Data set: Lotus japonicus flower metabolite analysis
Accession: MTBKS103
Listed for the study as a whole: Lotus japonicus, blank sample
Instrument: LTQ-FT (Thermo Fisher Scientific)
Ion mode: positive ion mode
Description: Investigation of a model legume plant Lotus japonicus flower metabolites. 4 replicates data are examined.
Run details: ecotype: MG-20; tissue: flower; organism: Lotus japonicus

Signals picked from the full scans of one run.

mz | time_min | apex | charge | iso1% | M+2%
490.229 | 25.89 | 2.7e5 | 1 | 22 | -
478.888 | 25.90 | 2.0e6 | - | - | -
449.100 | 25.95 | 2.7e5 | - | - | -
449.108 | 25.98 | 3.9e6 | 1 | 22 | 1
919.193 | 25.98 | 2.5e5 | 1 | 46 | 15
494.165 | 25.99 | 4.2e5 | - | - | -
914.237 | 26.00 | 6.2e5 | 1 | 41 | 14
294.264 | 26.04 | 4.2e5 | 1 | 18 | -
284.208 | 26.13 | 4.5e5 | - | - | -
252.217 | 26.15 | 1.9e5 | - | - | -
240.182 | 26.16 | 2.6e5 | - | - | -
328.234 | 26.25 | 2.8e5 | - | - | -
252.217 | 26.25 | 1.9e5 | - | - | -
435.092 | 26.27 | 4.4e6 | 1 | 21 | 2
886.206 | 26.27 | 1.6e5 | 1 | 51 | -
449.108 | 26.39 | 2.5e6 | 1 | 23 | 2
388.254 | 26.43 | 2.2e5 | - | - | -
388.156 | 26.46 | 5.5e5 | - | - | -
388.160 | 26.51 | 6.3e5 | 1 | 16 | -
479.119 | 26.51 | 3.8e5 | 1 | 23 | -
578.151 | 26.54 | 3.4e5 | 1 | 28 | -
328.232 | 26.60 | 1.8e5 | 1 | 18 | -
1253.620 | 26.63 | 3.3e5 | 1 | 68 | 27
224.185 | 26.66 | 2.3e5 | - | - | -
260.112 | 26.66 | 2.1e5 | - | - | -
260.114 | 26.68 | 2.3e5 | - | - | -
249.207 | 26.69 | 3.4e5 | - | - | -
449.108 | 26.72 | 6.5e6 | 1 | 21 | 1
897.211 | 26.72 | 1.6e5 | 1 | 47 | -
249.206 | 26.75 | 3.0e5 | - | - | -
300.204 | 26.80 | 2.1e5 | - | - | -
240.181 | 26.83 | 2.0e5 | - | - | -
303.154 | 26.84 | 1.7e5 | - | - | -
260.115 | 26.92 | 2.7e5 | - | - | -
328.234 | 26.94 | 2.5e5 | - | - | -
239.148 | 26.97 | 1.8e5 | - | - | -
260.112 | 27.03 | 2.3e5 | - | - | -
284.207 | 27.07 | 3.6e5 | - | - | -
260.111 | 27.10 | 2.3e5 | - | - | -
207.160 | 27.12 | 1.7e5 | - | - | -
271.187 | 27.16 | 1.5e5 | - | - | -
256.174 | 27.18 | 1.9e5 | - | - | -
1121.576 | 27.24 | 2.9e5 | 1 | 67 | 22
1135.556 | 27.24 | 1.7e5 | 1 | 60 | 25
240.180 | 27.35 | 2.1e5 | - | - | -
260.114 | 27.39 | 1.8e5 | - | - | -
1323.625 | 27.43 | 1.9e5 | 1 | 70 | 29
419.097 | 27.50 | 1.5e6 | 1 | 22 | 1
328.232 | 27.53 | 1.7e5 | - | - | -
300.204 | 27.54 | 2.3e5 | - | - | -
419.264 | 27.58 | 3.7e5 | 1 | 23 | -
294.264 | 27.62 | 2.4e5 | - | - | -
1261.589 | 27.64 | 3.6e6 | 1 | 68 | 26
631.799 | 27.64 | 4.6e5 | 2 | 38 | -
1262.093 | 27.64 | 3.7e5 | 1 | 44 | -
953.478 | 27.65 | 1.7e5 | 1 | 50 | -
631.791 | 27.68 | 4.7e5 | - | - | -
300.201 | 27.68 | 2.8e5 | - | - | -
260.112 | 27.68 | 2.6e5 | - | - | -
224.186 | 27.70 | 2.2e5 | - | - | -
271.186 | 27.82 | 1.7e5 | - | - | -
482.260 | 27.84 | 1.4e6 | 1 | 24 | 1
465.233 | 27.84 | 6.1e5 | 1 | 24 | -
946.488 | 27.84 | 5.0e5 | 1 | 46 | 14
447.223 | 27.84 | 2.4e5 | 1 | 22 | -
294.264 | 27.84 | 2.3e5 | - | - | -
951.443 | 27.84 | 1.6e5 | 1 | 44 | 12
487.215 | 27.85 | 2.2e5 | - | - | -
344.226 | 27.86 | 2.0e5 | - | - | -
300.203 | 27.88 | 2.9e5 | - | - | -
510.161 | 27.94 | 4.6e5 | 1 | 25 | -
331.081 | 27.94 | 3.0e5 | 1 | 18 | -
1002.290 | 27.94 | 2.4e5 | 1 | 49 | 18
493.134 | 27.94 | 1.7e5 | 1 | 23 | -
207.158 | 27.99 | 1.5e5 | - | - | -
972.279 | 27.99 | 3.0e5 | 1 | 48 | 15
301.071 | 28.02 | 2.8e5 | - | - | -
480.150 | 28.03 | 5.5e5 | 1 | 26 | -
942.269 | 28.03 | 2.5e5 | 1 | 54 | 13
302.075 | 28.05 | 2.4e5 | - | - | -
459.223 | 28.05 | 2.2e5 | 1 | 22 | -
252.218 | 28.06 | 1.5e5 | - | - | -
463.124 | 28.08 | 3.4e5 | 1 | 23 | -
260.115 | 28.11 | 2.3e5 | - | - | -
300.200 | 28.14 | 3.5e5 | - | - | -
1251.604 | 28.19 | 5.8e5 | 1 | 65 | 28
207.157 | 28.30 | 1.5e5 | - | - | -
249.207 | 28.32 | 3.4e5 | - | - | -
300.200 | 28.38 | 3.4e5 | - | - | -
482.260 | 28.43 | 3.3e5 | 1 | 23 | -
1261.587 | 28.43 | 1.6e5 | 1 | 68 | 26
260.113 | 28.46 | 2.2e5 | - | - | -
433.113 | 28.55 | 2.2e6 | 1 | 22 | 2
224.187 | 28.58 | 2.5e5 | - | - | -
294.264 | 28.60 | 2.0e5 | - | - | -
260.115 | 28.68 | 2.3e5 | - | - | -
284.204 | 28.76 | 3.6e5 | - | - | -
284.206 | 28.78 | 3.6e5 | - | - | -
260.113 | 28.81 | 2.5e5 | - | - | -
240.181 | 28.90 | 1.7e5 | - | - | -
525.327 | 29.01 | 2.5e5 | 1 | 28 | -
300.200 | 29.04 | 2.8e5 | - | - | -
207.159 | 29.05 | 2.5e5 | - | - | -
271.189 | 29.05 | 1.7e5 | - | - | -
647.272 | 29.05 | 1.7e5 | 1 | 32 | -
284.207 | 29.07 | 1.8e5 | - | - | -
256.175 | 29.07 | 1.5e5 | - | - | -
240.179 | 29.14 | 1.7e5 | - | - | -
207.161 | 29.25 | 2.0e5 | - | - | -
328.234 | 29.26 | 1.9e5 | - | - | -
260.111 | 29.29 | 2.3e5 | - | - | -
284.200 | 29.34 | 4.0e5 | - | - | -
256.175 | 29.37 | 2.2e5 | - | - | -
260.112 | 29.40 | 2.2e5 | - | - | -
207.160 | 29.42 | 1.6e5 | - | - | -
260.112 | 29.48 | 1.9e5 | - | - | -
260.114 | 29.52 | 2.4e5 | - | - | -
240.180 | 29.54 | 2.0e5 | - | - | -
252.218 | 29.59 | 2.1e5 | - | - | -
240.179 | 29.65 | 3.2e5 | - | - | -
328.233 | 29.66 | 1.7e5 | - | - | -
294.264 | 29.70 | 3.1e5 | - | - | -
468.317 | 29.74 | 1.8e5 | 1 | 23 | -
300.203 | 29.82 | 1.8e5 | - | - | -
284.203 | 29.85 | 4.6e5 | - | - | -
240.180 | 29.94 | 3.2e5 | - | - | -
300.202 | 29.98 | 2.3e5 | - | - | -
284.201 | 30.23 | 4.1e5 | - | - | -
300.200 | 30.32 | 1.5e5 | - | - | -
240.182 | 30.35 | 2.9e5 | - | - | -
252.218 | 30.37 | 2.6e5 | - | - | -
973.502 | 30.40 | 9.3e5 | 1 | 55 | 17
294.264 | 30.49 | 3.2e5 | - | - | -
328.233 | 30.57 | 2.8e5 | - | - | -
240.181 | 30.58 | 2.5e5 | - | - | -
284.202 | 30.60 | 3.3e5 | - | - | -
260.112 | 30.67 | 1.8e5 | - | - | -
328.233 | 30.86 | 2.4e5 | - | - | -
260.112 | 30.92 | 1.7e5 | - | - | -
294.264 | 30.92 | 3.1e5 | - | - | -
240.179 | 31.01 | 2.7e5 | - | - | -
260.115 | 31.10 | 1.8e5 | - | - | -
328.227 | 31.20 | 2.4e5 | - | - | -
294.264 | 31.21 | 3.0e5 | - | - | -
260.114 | 31.29 | 2.0e5 | - | - | -
294.264 | 31.41 | 3.2e5 | - | - | -
240.182 | 31.43 | 2.5e5 | - | - | -
284.202 | 31.47 | 4.3e5 | - | - | -
284.206 | 31.55 | 4.5e5 | - | - | -
294.264 | 31.60 | 3.1e5 | - | - | -
328.233 | 31.64 | 2.3e5 | - | - | -
260.112 | 31.81 | 1.9e5 | - | - | -
1231.613 | 31.85 | 1.8e5 | 1 | 71 | -
294.264 | 32.02 | 3.0e5 | - | - | -
300.203 | 32.03 | 1.6e5 | - | - | -
379.161 | 32.06 | 1.5e5 | 1 | 19 | -
362.135 | 32.08 | 3.8e5 | - | - | -
284.203 | 32.09 | 3.7e5 | - | - | -
363.140 | 32.09 | 1.7e5 | - | - | -
362.130 | 32.15 | 5.0e5 | - | - | -
284.205 | 32.23 | 3.8e5 | - | - | -
240.183 | 32.24 | 3.0e5 | - | - | -
584.276 | 32.26 | 1.9e5 | 1 | 32 | -
328.233 | 32.27 | 2.5e5 | - | - | -
252.217 | 32.32 | 1.5e5 | - | - | -
260.111 | 32.33 | 2.0e5 | - | - | -
294.264 | 32.44 | 2.9e5 | - | - | -
328.227 | 32.47 | 2.5e5 | - | - | -
249.207 | 32.60 | 2.2e5 | - | - | -
284.206 | 32.66 | 4.7e5 | - | - | -
260.111 | 32.67 | 2.6e5 | - | - | -
328.233 | 32.67 | 2.0e5 | - | - | -
240.182 | 32.70 | 1.9e5 | - | - | -
1167.546 | 32.77 | 4.3e5 | 1 | 74 | -
584.263 | 32.77 | 2.5e5 | - | - | -
294.264 | 32.78 | 3.4e5 | - | - | -
584.275 | 32.80 | 3.7e6 | 1 | 35 | 9
260.115 | 32.87 | 2.4e5 | - | - | -
252.218 | 32.89 | 1.7e5 | - | - | -
284.202 | 32.93 | 4.1e5 | - | - | -
585.269 | 32.93 | 2.2e5 | - | - | -
260.112 | 32.98 | 1.8e5 | - | - | -
614.168 | 33.01 | 5.2e5 | - | - | -
614.286 | 33.03 | 4.6e5 | 1 | 34 | 6
240.180 | 33.04 | 2.7e5 | - | - | -
328.228 | 33.06 | 2.2e5 | - | - | -
240.179 | 33.12 | 2.0e5 | - | - | -
294.264 | 33.24 | 2.8e5 | 1 | 16 | -
284.207 | 33.26 | 4.5e5 | - | - | -
294.264 | 33.31 | 2.8e5 | - | - | -
224.184 | 33.43 | 1.5e5 | - | - | -
300.200 | 33.46 | 1.6e5 | - | - | -
240.181 | 33.52 | 2.5e5 | - | - | -
284.206 | 33.61 | 4.3e5 | - | - | -
294.264 | 33.63 | 2.7e5 | - | - | -
207.162 | 33.64 | 1.6e5 | - | - | -
328.233 | 33.75 | 2.0e5 | - | - | -
294.264 | 33.75 | 2.8e5 | - | - | -
284.202 | 34.11 | 3.6e5 | - | - | -
294.264 | 34.26 | 2.8e5 | - | - | -
631.276 | 34.40 | 1.7e5 | - | - | -
328.233 | 34.56 | 1.6e5 | - | - | -
284.203 | 34.68 | 4.7e5 | - | - | -
294.264 | 34.71 | 2.5e5 | - | - | -
252.216 | 34.74 | 1.6e5 | - | - | -
294.264 | 34.88 | 2.7e5 | - | - | -
284.205 | 35.04 | 3.8e5 | - | - | -
294.264 | 35.07 | 2.6e5 | - | - | -
240.182 | 35.10 | 2.5e5 | - | - | -
328.225 | 35.16 | 2.8e5 | - | - | -
294.264 | 35.18 | 2.5e5 | - | - | -
260.112 | 35.25 | 1.5e5 | - | - | -
294.264 | 35.30 | 2.6e5 | - | - | -
294.264 | 35.38 | 2.6e5 | 1 | 17 | -
260.111 | 35.44 | 1.7e5 | - | - | -
284.202 | 35.52 | 3.7e5 | - | - | -
328.229 | 35.52 | 2.0e5 | - | - | -
294.264 | 35.57 | 2.5e5 | - | - | -
207.159 | 35.58 | 1.6e5 | - | - | -
284.207 | 35.59 | 4.2e5 | - | - | -
294.264 | 35.67 | 2.6e5 | - | - | -
617.240 | 35.75 | 3.4e5 | 1 | 35 | 8
310.128 | 35.76 | 5.5e5 | 1 | 3 | -
240.180 | 35.76 | 2.1e5 | - | - | -
284.207 | 35.78 | 2.4e5 | 1 | 23 | -
309.123 | 35.79 | 2.1e6 | - | - | -
309.119 | 35.81 | 2.2e6 | - | - | -
252.218 | 35.87 | 2.2e5 | - | - | -
294.264 | 35.95 | 2.5e5 | - | - | -
284.200 | 36.03 | 3.1e5 | - | - | -
284.206 | 36.09 | 3.7e5 | - | - | -
328.228 | 36.12 | 2.1e5 | - | - | -
294.264 | 36.17 | 3.1e5 | - | - | -
294.264 | 36.25 | 3.2e5 | - | - | -
943.013 | 36.26 | 2.8e6 | - | - | -
294.264 | 36.29 | 3.5e5 | - | - | -
294.264 | 36.41 | 3.7e5 | - | - | -
284.207 | 36.44 | 2.9e5 | - | - | -
328.233 | 36.44 | 1.7e5 | - | - | -
943.528 | 36.44 | 6.2e6 | 1 | 52 | 17
988.588 | 36.44 | 2.3e5 | 1 | 51 | -
965.512 | 36.51 | 3.2e5 | 1 | 50 | 16
300.204 | 36.60 | 1.5e5 | - | - | -
284.201 | 36.61 | 3.9e5 | - | - | -
929.512 | 36.66 | 5.9e5 | 1 | 54 | 16
284.200 | 36.67 | 3.5e5 | - | - | -
294.264 | 36.80 | 2.3e5 | - | - | -
260.112 | 36.85 | 1.6e5 | - | - | -
294.264 | 36.89 | 2.5e5 | - | - | -
284.200 | 36.91 | 2.9e5 | - | - | -
929.511 | 36.93 | 7.1e5 | 1 | 53 | 17
284.206 | 36.95 | 4.5e5 | - | - | -
284.207 | 37.03 | 3.6e5 | - | - | -
284.206 | 37.36 | 4.0e5 | - | - | -
284.201 | 37.37 | 3.1e5 | - | - | -
328.235 | 37.41 | 2.9e5 | - | - | -
301.072 | 37.41 | 2.2e5 | - | - | -
249.207 | 37.69 | 3.0e5 | - | - | -
331.081 | 37.70 | 4.2e5 | 1 | 17 | -
271.186 | 37.73 | 1.6e5 | - | - | -
294.264 | 37.76 | 2.2e5 | - | - | -
294.212 | 37.87 | 3.9e5 | - | - | -
240.180 | 37.89 | 1.9e5 | - | - | -
294.264 | 38.00 | 2.3e5 | - | - | -
328.227 | 38.01 | 2.4e5 | - | - | -
942.515 | 38.03 | 4.5e5 | 1 | 31 | -
328.233 | 38.09 | 2.1e5 | - | - | -
284.203 | 38.17 | 2.8e5 | - | - | -
797.469 | 38.22 | 3.7e5 | 1 | 46 | -
294.264 | 38.25 | 2.4e5 | - | - | -
941.511 | 38.26 | 8.1e5 | - | - | -
240.180 | 38.31 | 2.1e5 | - | - | -
328.230 | 38.39 | 2.7e5 | 1 | 17 | -
328.233 | 38.45 | 1.8e5 | - | - | -
284.203 | 38.61 | 2.9e5 | - | - | -
294.264 | 38.72 | 2.0e5 | - | - | -
1022.259 | 38.76 | 4.0e5 | 1 | 50 | 17
503.119 | 38.76 | 1.8e5 | 1 | 25 | -
520.145 | 38.78 | 6.4e5 | 1 | 26 | -
548.177 | 38.78 | 1.5e5 | - | - | -
1070.063 | 38.82 | 3.8e5 | - | - | -
1070.029 | 38.90 | 6.7e5 | - | - | -
284.207 | 39.03 | 3.7e5 | - | - | -
1069.559 | 39.14 | 2.3e6 | 1 | 58 | 20
1091.543 | 39.14 | 1.5e5 | 1 | 58 | 23
294.264 | 39.15 | 2.6e5 | 1 | 24 | -
284.208 | 39.23 | 4.1e5 | 1 | 14 | -
284.203 | 39.26 | 3.7e5 | - | - | -
271.190 | 39.43 | 1.6e5 | - | - | -
284.204 | 39.45 | 3.4e5 | - | - | -
328.233 | 39.51 | 2.0e5 | - | - | -
284.201 | 39.56 | 3.7e5 | - | - | -
294.264 | 39.64 | 2.1e5 | - | - | -
1055.543 | 39.68 | 1.9e5 | - | - | -
284.206 | 39.87 | 4.3e5 | 1 | 14 | -
284.208 | 39.95 | 2.8e5 | - | - | -
294.264 | 40.00 | 2.3e5 | - | - | -
328.233 | 40.06 | 2.0e5 | 1 | 19 | -
284.207 | 40.19 | 3.4e5 | - | - | -
240.179 | 40.19 | 2.1e5 | - | - | -
284.204 | 40.39 | 2.7e5 | - | - | -
294.264 | 40.39 | 2.7e5 | - | - | -
294.264 | 40.47 | 3.9e5 | - | - | -
294.264 | 40.56 | 4.9e5 | 1 | 16 | -
249.206 | 40.67 | 1.7e5 | 1 | 15 | -
284.206 | 40.75 | 2.7e5 | - | - | -
271.185 | 40.78 | 6.8e5 | 1 | 2 | -
284.207 | 40.79 | 2.7e5 | - | - | -
271.184 | 40.82 | 4.0e5 | - | - | -
271.189 | 40.92 | 3.7e5 | - | - | -
284.203 | 40.92 | 3.0e5 | - | - | -
328.232 | 40.93 | 2.0e5 | - | - | -
284.208 | 41.03 | 3.0e5 | - | - | -
328.230 | 41.17 | 1.7e5 | - | - | -
284.200 | 41.25 | 2.5e5 | - | - | -
294.264 | 41.25 | 2.2e5 | 1 | 17 | -
284.207 | 41.26 | 3.5e5 | - | - | -
345.120 | 41.31 | 1.2e6 | - | - | -
345.099 | 41.32 | 1.6e6 | - | - | -
294.264 | 41.50 | 2.0e5 | - | - | -
271.189 | 41.93 | 2.4e5 | - | - | -
284.206 | 42.04 | 2.4e5 | - | - | -
284.208 | 42.18 | 2.7e5 | 1 | 18 | -
294.264 | 42.28 | 1.8e5 | - | - | -
328.228 | 42.30 | 2.0e5 | - | - | -
284.204 | 42.52 | 2.5e5 | - | - | -
271.188 | 42.63 | 2.7e5 | - | - | -
518.324 | 42.66 | 1.8e5 | 1 | 29 | 4
284.208 | 42.67 | 2.4e5 | - | - | -
271.189 | 42.70 | 2.9e5 | - | - | -
284.203 | 42.75 | 2.5e5 | 1 | 16 | -
294.264 | 42.77 | 1.6e5 | 1 | 17 | -
284.208 | 42.86 | 3.3e5 | - | - | -
271.187 | 42.88 | 2.9e5 | - | - | -
328.233 | 43.02 | 1.5e5 | - | - | -
284.201 | 43.05 | 2.3e5 | - | - | -
294.264 | 43.27 | 1.6e5 | - | - | -
518.323 | 43.37 | 1.9e5 | 1 | 27 | 9
271.189 | 43.48 | 2.9e5 | - | - | -
294.264 | 43.54 | 1.5e5 | - | - | -
284.207 | 43.87 | 2.5e5 | - | - | -
284.208 | 44.17 | 2.3e5 | - | - | -
284.205 | 44.24 | 2.3e5 | - | - | -
328.233 | 44.54 | 1.7e5 | - | - | -
284.206 | 44.60 | 2.7e5 | - | - | -
271.186 | 45.25 | 2.7e5 | - | - | -
271.188 | 45.39 | 3.6e5 | - | - | -
271.189 | 45.47 | 3.4e5 | - | - | -
284.201 | 45.57 | 1.8e5 | - | - | -
284.203 | 45.77 | 2.6e5 | - | - | -
271.188 | 45.84 | 3.3e5 | - | - | -
284.208 | 45.84 | 1.7e5 | - | - | -
284.207 | 46.04 | 1.7e5 | - | - | -
271.185 | 46.45 | 4.4e5 | - | - | -
284.208 | 46.45 | 2.2e5 | - | - | -
284.203 | 46.47 | 1.6e5 | - | - | -
284.206 | 46.61 | 2.2e5 | - | - | -
261.130 | 46.68 | 1.6e5 | - | - | -
271.183 | 46.71 | 4.2e5 | - | - | -
284.207 | 46.84 | 1.9e5 | 1 | 16 | -
271.187 | 46.96 | 4.7e5 | - | - | -
261.131 | 47.34 | 1.8e5 | - | - | -
271.185 | 47.36 | 3.6e5 | - | - | -
284.205 | 47.54 | 1.5e5 | - | - | -
271.188 | 47.58 | 3.9e5 | - | - | -
271.188 | 47.93 | 3.9e5 | - | - | -
217.104 | 48.00 | 1.5e5 | - | - | -
271.182 | 48.33 | 5.0e5 | - | - | -
271.189 | 48.62 | 3.9e5 | - | - | -
271.189 | 49.23 | 4.7e5 | - | - | -
271.189 | 49.27 | 4.6e5 | - | - | -
271.186 | 49.38 | 5.2e5 | - | - | -
217.103 | 49.76 | 1.6e5 | - | - | -
271.184 | 49.97 | 4.7e5 | - | - | -
